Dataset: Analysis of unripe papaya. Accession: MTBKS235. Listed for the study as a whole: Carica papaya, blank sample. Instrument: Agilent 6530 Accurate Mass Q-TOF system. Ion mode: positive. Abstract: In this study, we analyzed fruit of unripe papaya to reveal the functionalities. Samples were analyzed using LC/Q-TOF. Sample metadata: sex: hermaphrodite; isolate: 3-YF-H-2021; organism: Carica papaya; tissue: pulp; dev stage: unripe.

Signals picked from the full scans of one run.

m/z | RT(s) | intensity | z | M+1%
158.965 | 92 | 6.8e3 | 1 | 15
308.217 | 93 | 4.3e3 | 1 | 19
413.213 | 98 | 2.2e4 | - | -
185.065 | 98 | 1.1e4 | - | -
168.050 | 98 | 5.0e4 | - | -
384.926 | 98 | 5.0e3 | - | -
270.947 | 98 | 4.0e3 | - | -
127.024 | 98 | 8.9e4 | - | -
265.015 | 98 | 1.7e4 | - | -
184.961 | 98 | 1.3e4 | 1 | 18
183.964 | 98 | 1.3e4 | - | -
182.963 | 99 | 4.5e4 | - | -
128.025 | 99 | 1.6e4 | - | -
243.003 | 99 | 6.6e3 | - | -
266.016 | 99 | 6.2e3 | - | -
110.009 | 99 | 1.6e5 | - | -
151.035 | 99 | 8.6e4 | 1 | 19
223.989 | 99 | 8.2e4 | - | -
251.160 | 99 | 4.4e4 | 1 | 12
112.007 | 99 | 3.1e4 | - | -
225.987 | 99 | 2.6e4 | 1 | 21
224.990 | 99 | 2.5e4 | - | -
84.960 | 99 | 2.3e4 | - | -
241.004 | 99 | 1.9e4 | - | -
143.001 | 99 | 1.6e4 | 1 | 7
129.022 | 99 | 1.4e4 | - | -
169.052 | 99 | 1.1e4 | - | -
282.031 | 99 | 9.9e3 | - | -
170.050 | 99 | 8.4e3 | 1 | 10
268.948 | 99 | 8.0e3 | - | -
414.216 | 99 | 4.5e3 | - | -
83.035 | 99 | 4.2e3 | - | -
111.010 | 99 | 3.3e4 | - | -
66.020 | 99 | 1.3e4 | - | -
68.983 | 99 | 1.2e4 | - | -
266.018 | 99 | 6.0e3 | - | -
214.914 | 99 | 5.2e3 | - | -
125.986 | 99 | 2.6e4 | - | -
198.940 | 99 | 1.5e4 | 1 | 17
239.966 | 99 | 8.6e3 | - | -
242.004 | 99 | 8.2e3 | - | -
296.945 | 99 | 4.3e3 | - | -
255.939 | 100 | 6.7e3 | - | -
267.014 | 100 | 6.6e3 | - | -
382.928 | 100 | 6.0e3 | - | -
293.182 | 101 | 3.4e4 | 1 | 14
131.129 | 101 | 4.1e4 | 1 | 8
114.102 | 102 | 4.8e3 | - | -
158.966 | 104 | 6.0e3 | - | -
147.113 | 105 | 2.0e4 | - | -
218.103 | 105 | 8.8e3 | 2 | 21
326.128 | 105 | 3.7e4 | 1 | 16
309.166 | 105 | 2.5e4 | 1 | 15
156.076 | 105 | 9.0e3 | - | -
130.087 | 105 | 7.4e3 | 1 | 13
471.219 | 105 | 5.4e3 | 1 | 25
246.098 | 105 | 5.0e3 | - | -
308.117 | 105 | 9.6e3 | - | -
264.108 | 105 | 5.1e3 | - | -
291.155 | 105 | 4.0e3 | 1 | 20
319.158 | 105 | 7.4e3 | - | -
300.119 | 105 | 6.0e3 | - | -
318.130 | 106 | 1.2e4 | - | -
175.119 | 106 | 7.4e4 | 1 | 9
351.211 | 106 | 9.0e3 | 1 | 22
102.055 | 106 | 5.0e3 | 1 | 9
337.172 | 106 | 1.9e4 | 1 | 20
164.073 | 106 | 1.7e4 | 1 | 10
342.138 | 106 | 5.6e3 | 1 | 17
189.159 | 107 | 3.9e4 | 1 | 12
320.864 | 107 | 7.0e3 | - | -
375.125 | 108 | 7.3e3 | - | -
213.073 | 108 | 9.7e3 | - | -
302.062 | 108 | 1.6e4 | - | -
251.029 | 108 | 1.2e4 | 1 | 10
413.081 | 108 | 4.4e3 | 1 | 19
442.793 | 109 | 4.4e3 | - | -
962.539 | 109 | 3.9e3 | 1 | 67
458.767 | 109 | 4.7e4 | - | -
374.806 | 109 | 1.2e4 | - | -
526.754 | 109 | 6.9e3 | - | -
794.615 | 109 | 6.8e3 | 1 | 35
290.846 | 110 | 1.5e5 | - | -
122.924 | 110 | 1.1e5 | 1 | 1
206.884 | 110 | 7.4e4 | 1 | 3
542.728 | 110 | 6.7e4 | 1 | 7
292.844 | 110 | 4.2e4 | - | -
460.765 | 110 | 2.0e4 | 1 | 7
626.689 | 110 | 1.7e4 | 1 | 9
710.651 | 110 | 1.0e4 | 1 | 10
546.725 | 110 | 7.9e3 | - | -
274.871 | 110 | 6.9e3 | - | -
294.842 | 110 | 5.6e3 | - | -
878.580 | 110 | 5.5e3 | 1 | 48
376.804 | 110 | 5.4e3 | - | -
964.546 | 110 | 4.6e3 | - | -
291.848 | 110 | 5.0e3 | - | -
712.723 | 110 | 4.1e3 | - | -
628.772 | 111 | 1.6e4 | 1 | 13
544.807 | 111 | 1.5e4 | - | -
546.809 | 111 | 5.9e3 | - | -
460.851 | 111 | 1.7e4 | 1 | 9
622.905 | 111 | 5.3e3 | 1 | 17
706.867 | 111 | 4.6e3 | 1 | 19
292.931 | 111 | 3.4e4 | 1 | 7
376.892 | 111 | 1.9e4 | - | -
538.945 | 111 | 1.0e4 | 1 | 16
454.985 | 111 | 1.7e4 | 1 | 13
380.092 | 111 | 7.7e3 | - | -
212.846 | 111 | 5.4e3 | - | -
151.950 | 111 | 4.0e3 | - | -
208.972 | 112 | 1.2e5 | 1 | 5
314.003 | 112 | 8.0e3 | - | -
371.023 | 112 | 6.4e4 | 1 | 13
378.980 | 112 | 5.5e4 | 1 | 13
262.067 | 112 | 3.2e4 | 1 | 10
541.031 | 112 | 2.8e4 | 1 | 18
222.988 | 112 | 1.0e4 | - | -
392.997 | 112 | 6.3e3 | - | -
548.984 | 112 | 5.9e3 | - | -
542.032 | 112 | 5.3e3 | - | -
711.038 | 112 | 5.3e3 | - | -
336.949 | 112 | 4.2e3 | - | -
289.078 | 112 | 4.0e3 | - | -
484.010 | 112 | 4.0e3 | 1 | 20
703.083 | 112 | 7.1e3 | 1 | 33
385.042 | 112 | 5.5e3 | - | -
506.953 | 112 | 4.6e3 | - | -
555.046 | 112 | 3.9e3 | 1 | 26
222.031 | 112 | 1.4e4 | - | -
171.016 | 113 | 5.3e4 | 1 | 6
276.047 | 113 | 3.2e4 | - | -
222.028 | 113 | 1.4e4 | - | -
381.077 | 113 | 8.2e3 | - | -
468.996 | 113 | 5.5e3 | 1 | 20
298.991 | 113 | 5.3e3 | - | -
333.072 | 113 | 4.2e5 | 1 | 12
347.084 | 113 | 4.3e4 | 1 | 14
185.032 | 113 | 1.9e4 | 1 | 6
304.080 | 113 | 1.6e4 | 1 | 14
665.134 | 113 | 1.1e4 | 1 | 28
306.062 | 113 | 7.9e3 | - | -
298.994 | 113 | 5.4e3 | - | -
351.200 | 113 | 4.6e3 | - | -
333.067 | 113 | 4.1e5 | 1 | 12
334.070 | 113 | 4.6e4 | - | -
337.170 | 113 | 3.2e4 | 1 | 14
326.128 | 113 | 1.9e4 | 1 | 17
304.077 | 113 | 1.6e4 | 1 | 14
342.137 | 113 | 1.1e4 | 1 | 20
665.126 | 113 | 1.0e4 | 1 | 31
317.090 | 113 | 6.6e3 | - | -
348.085 | 113 | 5.7e3 | - | -
318.129 | 113 | 4.9e3 | - | -
338.171 | 113 | 4.9e3 | 1 | 20
304.144 | 113 | 4.8e3 | - | -
224.111 | 113 | 3.3e4 | - | -
206.100 | 113 | 1.0e4 | 1 | 12
224.114 | 114 | 3.4e4 | - | -
393.089 | 114 | 4.9e3 | - | -
133.061 | 114 | 6.2e5 | - | -
87.056 | 114 | 4.2e4 | - | -
611.194 | 114 | 8.8e3 | - | -
393.093 | 114 | 5.6e3 | - | -
643.143 | 114 | 5.1e3 | 1 | 34
220.082 | 114 | 1.1e5 | 1 | 9
238.094 | 114 | 5.1e4 | 1 | 11
184.074 | 114 | 4.7e4 | - | -
134.060 | 114 | 4.2e4 | 1 | 12
116.035 | 114 | 3.4e4 | 1 | 5
202.071 | 114 | 8.2e3 | - | -
184.072 | 115 | 5.1e4 | - | -
74.024 | 115 | 1.0e4 | - | -
611.184 | 115 | 8.5e3 | - | -
88.042 | 115 | 8.3e3 | - | -
202.069 | 115 | 7.9e3 | - | -
643.133 | 115 | 5.0e3 | 1 | 35
258.111 | 115 | 6.4e3 | - | -
220.080 | 115 | 1.1e5 | - | -
134.054 | 115 | 4.1e4 | - | -
261.097 | 115 | 4.8e3 | - | -
253.109 | 115 | 4.2e3 | - | -
147.076 | 115 | 3.1e5 | - | -
130.050 | 115 | 1.8e5 | 1 | 6
298.116 | 115 | 5.0e3 | - | -
295.114 | 116 | 1.7e6 | 1 | 13
277.103 | 116 | 3.6e5 | 1 | 14
259.094 | 116 | 2.1e5 | 1 | 11
250.096 | 116 | 1.8e4 | - | -
242.070 | 116 | 4.5e3 | - | -
84.045 | 116 | 1.2e4 | - | -
241.083 | 116 | 6.4e3 | - | -
194.045 | 116 | 5.0e3 | - | -
228.089 | 116 | 4.2e3 | - | -
120.065 | 116 | 1.0e4 | 1 | 8
246.099 | 116 | 4.8e3 | - | -
309.129 | 117 | 1.0e6 | - | -
211.071 | 117 | 3.0e4 | - | -
218.069 | 117 | 6.8e3 | - | -
200.053 | 117 | 4.5e3 | - | -
